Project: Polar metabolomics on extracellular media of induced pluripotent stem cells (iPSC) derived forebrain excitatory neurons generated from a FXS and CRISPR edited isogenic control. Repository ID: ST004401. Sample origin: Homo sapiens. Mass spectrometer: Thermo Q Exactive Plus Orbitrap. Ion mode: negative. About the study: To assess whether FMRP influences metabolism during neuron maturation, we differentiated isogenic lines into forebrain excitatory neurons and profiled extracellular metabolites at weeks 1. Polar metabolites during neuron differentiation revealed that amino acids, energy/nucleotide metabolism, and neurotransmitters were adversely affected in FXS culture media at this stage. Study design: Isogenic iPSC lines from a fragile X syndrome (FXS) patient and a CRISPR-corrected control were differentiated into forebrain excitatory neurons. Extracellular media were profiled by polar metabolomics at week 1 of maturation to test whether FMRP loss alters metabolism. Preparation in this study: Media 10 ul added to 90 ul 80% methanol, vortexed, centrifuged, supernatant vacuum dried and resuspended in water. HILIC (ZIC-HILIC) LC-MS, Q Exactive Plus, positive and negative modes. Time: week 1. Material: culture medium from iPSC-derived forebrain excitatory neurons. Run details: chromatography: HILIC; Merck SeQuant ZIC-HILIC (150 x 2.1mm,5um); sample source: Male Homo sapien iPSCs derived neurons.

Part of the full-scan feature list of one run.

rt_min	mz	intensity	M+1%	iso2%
7.48	210.786	4.4e4	-	-
7.48	182.856	3.4e4	-	-
7.48	234.802	3.1e4	-	-
7.49	328.169	2.2e5	18	38
7.51	157.907	2.1e5	-	-
7.51	154.868	1.8e5	-	-
7.51	168.835	1.4e5	-	-
7.51	122.071	1.2e5	-	-
7.51	262.996	1.1e5	-	-
7.51	169.834	1.0e5	-	-
7.51	143.035	6.9e4	-	-
7.51	159.905	5.3e4	-	-
7.51	275.936	4.9e4	-	-
7.51	206.792	4.9e4	-	-
7.51	201.802	4.7e4	-	-
7.51	153.030	4.4e4	-	-
7.51	197.057	3.5e4	-	-
7.51	181.051	3.4e4	-	-
7.51	353.056	3.4e4	-	-
7.51	289.070	3.4e4	-	-
7.51	211.097	3.3e4	-	-
7.51	252.838	3.0e4	-	-
7.53	155.910	2.5e5	-	-
7.53	330.919	2.1e5	31	48
7.53	276.932	1.8e5	-	-
7.53	209.934	1.6e5	-	-
7.53	314.086	1.0e5	10	-
7.53	200.806	8.5e4	-	-
7.53	112.922	7.6e4	-	-
7.53	257.925	6.7e4	-	-
7.53	144.865	5.7e4	-	-
7.53	329.153	5.2e4	-	-
7.53	94.040	5.0e4	-	-
7.54	312.909	2.7e5	31	55
7.54	336.899	9.8e4	16	11
7.54	259.921	5.1e4	-	-
7.56	172.957	2.4e5	-	-
7.56	138.874	2.1e5	-	-
7.56	258.921	2.1e5	-	-
7.56	251.107	1.6e5	-	-
